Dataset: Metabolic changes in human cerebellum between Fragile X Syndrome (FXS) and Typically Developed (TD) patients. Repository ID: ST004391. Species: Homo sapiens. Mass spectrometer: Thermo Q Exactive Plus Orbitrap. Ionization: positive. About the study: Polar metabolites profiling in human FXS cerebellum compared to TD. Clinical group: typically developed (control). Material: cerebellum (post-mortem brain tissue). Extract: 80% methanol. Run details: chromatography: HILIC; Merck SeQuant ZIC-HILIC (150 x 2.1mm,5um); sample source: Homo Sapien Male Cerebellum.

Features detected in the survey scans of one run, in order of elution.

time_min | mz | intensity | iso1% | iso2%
3.20 | 265.118 | 1.4e5 | - | -
3.20 | 212.106 | 6.3e4 | - | -
3.20 | 164.082 | 4.0e4 | - | -
3.20 | 113.112 | 3.6e4 | - | -
3.20 | 107.967 | 3.0e4 | - | -
3.20 | 174.058 | 2.8e4 | - | -
3.20 | 179.126 | 2.8e4 | - | -
3.20 | 122.086 | 2.3e4 | - | -
3.23 | 80.050 | 8.6e4 | - | -
3.23 | 124.087 | 4.9e4 | - | -
3.23 | 433.254 | 2.6e4 | - | -
3.23 | 151.087 | 2.5e4 | - | -
3.23 | 166.086 | 2.4e4 | - | -
3.23 | 218.175 | 2.0e4 | - | -
3.23 | 114.055 | 1.8e4 | - | -
3.25 | 123.051 | 1.3e5 | - | -
3.25 | 130.086 | 1.0e5 | - | -
3.25 | 215.154 | 9.3e4 | - | -
3.25 | 123.062 | 4.7e4 | - | -
3.25 | 97.040 | 2.8e4 | - | -
3.25 | 108.081 | 2.4e4 | - | -
3.25 | 120.066 | 2.2e4 | - | -
3.25 | 198.185 | 2.1e4 | - | -
3.27 | 400.378 | 2.4e4 | - | -
3.27 | 266.121 | 2.1e4 | - | -
3.30 | 137.025 | 2.9e4 | - | -
3.30 | 204.087 | 2.8e4 | - | -
3.30 | 237.123 | 2.4e4 | - | -
3.30 | 168.113 | 2.3e4 | - | -
3.30 | 522.597 | 2.3e4 | - | -
3.30 | 544.457 | 1.8e4 | - | -
3.30 | 210.113 | 1.7e4 | - | -
3.32 | 212.084 | 6.7e4 | - | -
3.32 | 278.248 | 2.3e4 | - | -
3.32 | 199.011 | 2.2e4 | - | -
3.32 | 124.076 | 2.1e4 | - | -
3.32 | 685.203 | 1.8e4 | - | -
3.35 | 188.092 | 4.0e4 | - | -
3.35 | 272.258 | 2.6e4 | - | -
3.35 | 332.331 | 2.6e4 | - | -
3.35 | 129.066 | 2.5e4 | - | -
3.35 | 149.060 | 2.1e4 | - | -
3.37 | 153.066 | 9.9e4 | - | -
3.37 | 206.025 | 2.9e4 | - | -
3.37 | 159.157 | 2.6e4 | - | -
3.37 | 120.081 | 2.6e4 | - | -
3.37 | 171.157 | 2.5e4 | - | -
3.37 | 100.051 | 2.3e4 | - | -
3.37 | 168.102 | 2.3e4 | - | -
3.37 | 193.122 | 2.0e4 | - | -
3.37 | 227.175 | 1.9e4 | - | -
3.37 | 187.144 | 1.8e4 | - | -
3.37 | 126.055 | 1.8e4 | - | -
3.40 | 203.139 | 1.5e5 | - | -
3.40 | 172.097 | 1.3e5 | - | -
3.40 | 247.173 | 4.2e4 | - | -
3.40 | 263.139 | 2.7e4 | - | -
3.40 | 240.142 | 2.2e4 | - | -
3.40 | 168.123 | 2.1e4 | - | -
3.40 | 195.138 | 1.7e4 | - | -
3.42 | 250.093 | 1.5e5 | 14 | -
3.42 | 235.913 | 1.4e5 | - | -
3.42 | 251.054 | 2.9e4 | - | -
3.42 | 126.103 | 2.7e4 | - | -
3.42 | 205.064 | 2.6e4 | - | -
3.42 | 212.110 | 2.6e4 | - | -
3.42 | 115.095 | 2.5e4 | - | -
3.42 | 299.081 | 2.5e4 | - | -
3.42 | 158.992 | 2.2e4 | - | -
3.42 | 78.956 | 2.1e4 | - | -
3.45 | 223.119 | 2.6e4 | - | -
3.45 | 669.621 | 2.2e4 | - | -
3.45 | 198.112 | 2.1e4 | - | -
3.45 | 258.170 | 2.0e4 | - | -
3.45 | 160.116 | 2.0e4 | - | -
3.47 | 223.108 | 7.1e4 | - | -
3.47 | 124.087 | 5.4e4 | - | -
3.47 | 113.112 | 3.5e4 | - | -
3.47 | 126.991 | 2.9e4 | - | -
3.47 | 162.907 | 2.8e4 | - | -
3.47 | 156.077 | 2.6e4 | - | -
3.47 | 304.300 | 2.3e4 | - | -
3.47 | 153.139 | 2.1e4 | - | -
3.47 | 236.073 | 2.0e4 | - | -
3.47 | 147.065 | 1.8e4 | - | -
3.49 | 245.149 | 2.2e4 | - | -
3.52 | 128.082 | 5.0e4 | - | -
3.52 | 278.248 | 2.6e4 | - | -
3.52 | 181.060 | 2.0e4 | - | -
3.52 | 283.165 | 2.0e4 | - | -
3.54 | 233.149 | 1.0e5 | - | -
3.54 | 445.164 | 2.9e4 | - | -
3.54 | 188.107 | 2.6e4 | - | -
3.54 | 363.223 | 2.4e4 | - | -
3.54 | 667.642 | 2.0e4 | - | -
3.57 | 88.079 | 3.9e4 | - | -
3.57 | 113.112 | 3.2e4 | - | -
3.57 | 124.076 | 2.2e4 | - | -
3.57 | 200.165 | 2.1e4 | - | -
3.57 | 308.279 | 2.1e4 | - | -
